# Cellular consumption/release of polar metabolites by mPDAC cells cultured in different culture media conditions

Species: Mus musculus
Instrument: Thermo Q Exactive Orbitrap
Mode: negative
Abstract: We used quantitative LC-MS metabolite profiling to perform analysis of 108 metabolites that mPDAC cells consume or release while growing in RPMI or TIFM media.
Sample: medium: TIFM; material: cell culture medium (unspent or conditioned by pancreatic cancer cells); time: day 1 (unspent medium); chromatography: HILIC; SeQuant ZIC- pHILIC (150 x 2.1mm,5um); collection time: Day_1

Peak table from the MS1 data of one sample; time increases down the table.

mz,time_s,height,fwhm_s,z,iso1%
334.859,532,7.1e4,11,-,-
214.785,532,7.1e4,7,-,-
216.782,532,5.2e4,7,-,-
77.015,532,5.1e4,31,-,-
267.003,532,2.0e4,7,-,-
312.853,534,6.9e4,12,-,-
213.786,534,4.3e4,5,-,-
212.787,534,3.5e4,6,-,-
125.901,534,2.5e4,10,-,-
223.070,534,2.3e4,10,-,-
176.906,535,1.2e5,14,-,-
314.851,535,6.8e4,12,-,-
178.817,535,5.2e4,11,-,-
179.020,535,4.2e4,7,-,-
261.000,535,4.2e4,10,-,-
262.998,535,3.6e4,6,-,-
180.928,535,3.3e4,6,-,-
211.788,535,2.3e4,5,-,-
94.985,536,9.2e4,7,-,-
255.824,536,7.8e4,5,-,-
214.997,536,7.6e4,6,-,-
257.821,536,7.3e4,5,-,-
181.073,536,6.0e4,13,-,-
208.922,536,4.3e4,10,-,-
104.004,536,2.7e4,19,-,-
198.081,537,1.4e5,17,-,-
169.835,537,1.4e5,11,-,-
167.838,537,1.1e5,14,-,-
191.053,537,2.8e4,7,-,-
116.027,537,2.3e4,11,-,-
170.835,538,2.0e5,14,-,-
172.832,538,1.3e5,12,-,-
174.908,538,1.0e5,16,-,-
171.833,538,7.9e4,24,-,-
346.882,538,6.0e4,19,-,-
423.984,538,5.7e4,7,-,-
271.900,538,3.1e4,10,-,-
216.994,538,2.8e4,5,-,-
348.878,538,2.7e4,7,-,-
270.900,540,1.7e5,13,-,-
208.945,540,1.2e5,8,-,-
164.841,540,8.8e4,13,-,-
685.195,540,7.2e4,10,-,-
269.903,540,7.0e4,17,-,-
259.057,540,5.4e4,16,-,-
159.847,540,5.3e4,10,-,-
115.973,540,3.2e4,10,-,-
289.911,541,2.3e5,19,-,-
351.060,541,1.6e5,10,-,-
285.048,541,9.8e4,6,-,-
162.844,541,9.6e4,11,-,-
137.893,541,7.6e4,18,-,-
234.058,541,7.5e4,18,-,-
174.830,541,4.7e4,8,-,-
254.066,541,4.4e4,7,-,-
185.078,541,4.1e4,7,-,-
88.041,541,3.1e4,10,-,-
360.115,541,2.9e4,8,-,-
320.557,541,2.7e4,5,-,-
273.103,542,1.4e5,11,-,-
219.047,542,1.1e5,12,-,-
131.958,542,7.9e4,18,-,-
140.011,542,5.7e4,7,-,-
308.933,542,5.7e4,8,-,-
189.078,542,5.6e4,6,-,-
310.930,542,5.4e4,5,-,-
184.704,542,4.8e4,11,-,-
164.985,542,4.8e4,14,-,-
161.844,542,4.1e4,8,-,-
294.398,542,3.6e4,7,-,-
194.053,543,2.1e5,19,-,-
158.035,543,1.1e5,12,-,-
637.927,543,1.0e5,8,-,-
159.484,543,9.5e4,6,-,-
74.962,543,8.7e4,19,-,-
389.892,543,7.1e4,12,-,-
188.094,543,7.0e4,19,-,-
353.057,543,6.8e4,7,-,-
159.428,543,6.0e4,10,-,-
264.923,543,4.6e4,26,-,-
144.031,543,4.5e4,13,-,-
152.924,543,4.4e4,24,-,-
154.870,543,4.0e4,10,-,-
136.937,543,3.9e4,16,-,-
388.880,543,3.6e4,8,-,-
176.458,543,3.2e4,14,-,-
390.889,544,2.3e5,11,1,29
336.901,544,2.2e5,13,1,28
152.885,544,2.2e5,15,-,-
114.032,544,2.0e5,10,-,-
96.977,544,1.9e5,8,-,-
270.800,544,1.4e5,11,-,-
246.059,544,1.3e5,13,-,-
96.983,544,1.3e5,17,-,-
159.487,544,1.3e5,14,-,-
252.069,544,1.0e5,17,-,-
662.389,544,6.8e4,16,-,-
440.876,544,6.6e4,10,-,-
753.656,544,6.4e4,39,-,-
245.045,544,5.5e4,8,-,-
